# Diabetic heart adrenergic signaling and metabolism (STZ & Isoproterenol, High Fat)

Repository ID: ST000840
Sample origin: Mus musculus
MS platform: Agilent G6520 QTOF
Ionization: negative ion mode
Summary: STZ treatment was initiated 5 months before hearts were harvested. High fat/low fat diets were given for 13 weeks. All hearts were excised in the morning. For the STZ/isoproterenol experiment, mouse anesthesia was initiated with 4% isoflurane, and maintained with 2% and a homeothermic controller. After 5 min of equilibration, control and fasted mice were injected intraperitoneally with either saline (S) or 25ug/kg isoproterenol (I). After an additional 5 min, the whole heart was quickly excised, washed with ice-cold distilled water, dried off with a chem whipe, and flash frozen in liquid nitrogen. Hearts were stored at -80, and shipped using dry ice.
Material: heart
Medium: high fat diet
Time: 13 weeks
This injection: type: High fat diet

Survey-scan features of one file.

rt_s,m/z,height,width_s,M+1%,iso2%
1140,126.052,9.8e2,7,-,-
1140,85.027,8.1e2,5,-,-
1141,328.974,2.1e3,5,-,-
1141,103.038,2.0e3,5,-,-
1141,250.998,1.9e3,7,-,-
1141,357.082,1.7e3,10,-,-
1141,413.106,1.2e3,7,-,-
1141,211.056,1.1e3,6,-,-
1142,536.060,1.7e3,8,-,-
1143,564.054,1.0e3,9,-,-
1144,173.077,1.5e3,8,-,-
1145,187.094,4.4e3,8,-,-
1145,300.043,4.3e3,10,13,-
1145,235.987,3.7e3,19,-,-
1145,116.957,1.0e3,17,-,-
1145,257.918,8.1e2,40,-,-
1147,154.990,3.0e3,13,-,-
1147,117.014,2.3e3,8,-,-
1147,386.963,1.3e3,10,-,-
1147,348.019,1.1e3,7,-,-
1148,349.015,3.8e3,8,-,-
1148,72.992,1.2e3,12,-,-
1148,600.101,1.2e3,9,-,-
1148,138.984,1.1e3,14,-,-
1148,535.027,1.0e3,10,-,-
1149,278.031,2.4e3,10,-,-
1149,565.038,1.7e3,11,-,-
1149,392.935,1.7e3,19,-,-
1149,170.967,1.3e3,8,-,-
1150,159.008,2.7e3,10,-,-
1150,313.963,2.1e3,21,-,-
1150,157.008,1.6e3,11,-,-
1150,170.965,1.4e3,12,-,-
1150,136.026,1.3e3,13,-,-
1151,542.059,1.1e3,10,-,-
1151,174.971,1.1e3,8,-,-
1151,390.245,8.3e2,40,-,-
1152,240.996,1.3e3,17,-,-
1153,74.023,1.2e3,13,-,-
1153,240.998,1.1e3,13,-,-
1153,112.049,1.0e3,29,-,-
1153,204.907,8.8e2,15,-,-
1153,275.215,8.7e2,16,-,-
1154,116.959,9.3e2,11,-,-
1155,198.950,2.4e3,67,-,-
1158,447.265,9.5e2,52,-,-
1159,598.024,3.6e3,9,20,-
1159,599.025,9.6e2,8,-,-
1160,208.931,2.0e3,7,-,-
1160,234.916,1.7e3,9,-,-
1160,395.080,1.7e3,11,-,-
1160,568.057,1.4e3,9,-,-
1160,292.889,1.4e3,8,-,-
1160,336.892,1.3e3,13,-,-
1160,288.905,1.2e3,13,-,-
1160,463.265,9.0e2,32,-,-
1161,210.926,1.2e3,9,-,-
1161,346.050,1.1e3,11,27,-
1162,261.033,2.7e3,10,-,-
1162,338.062,2.3e3,9,-,-
1162,146.041,1.1e3,9,-,-
1163,481.094,1.2e3,10,-,-
1163,812.068,1.0e3,6,-,-
1163,354.052,8.9e2,6,-,-
1164,231.020,4.8e3,7,-,-
1164,286.963,3.4e3,10,-,-
1164,392.943,2.3e3,9,29,-
1164,288.957,2.2e3,9,-,-
1164,313.966,1.3e3,4,-,-
1164,522.901,9.2e2,9,-,-
1164,309.093,8.3e2,6,-,-
1165,462.935,4.6e3,9,25,-
1165,481.001,3.0e3,8,-,-
1165,444.926,2.5e3,10,-,-
1165,482.969,2.3e3,5,-,-
1165,332.977,1.9e3,9,-,-
1165,348.939,1.8e3,9,-,-
1165,473.038,1.2e3,8,-,-
1165,470.918,8.2e2,7,-,-
1166,243.024,4.5e3,14,-,-
1166,410.957,2.0e3,7,-,-
1166,536.086,2.0e3,8,-,-
1166,496.977,1.4e3,8,-,-
1166,540.916,9.7e2,7,-,-
1167,587.098,3.4e3,9,31,20
1167,423.002,3.2e3,7,-,-
1167,424.966,2.4e3,7,-,-
1167,438.974,1.6e3,8,-,-
1167,429.011,1.3e3,6,-,-
1167,354.952,1.1e3,12,-,-
1167,618.077,1.1e3,10,-,-
1167,360.078,9.6e2,7,-,-
1167,305.039,8.6e2,15,-,-
1168,351.050,3.1e3,9,15,-
1168,371.009,1.4e3,10,-,-
1168,1035.984,1.2e3,9,-,-
1169,208.948,2.8e3,8,-,-
1169,230.959,2.0e3,4,-,-
1169,252.951,1.0e3,9,-,-
1169,478.084,8.7e2,11,-,-
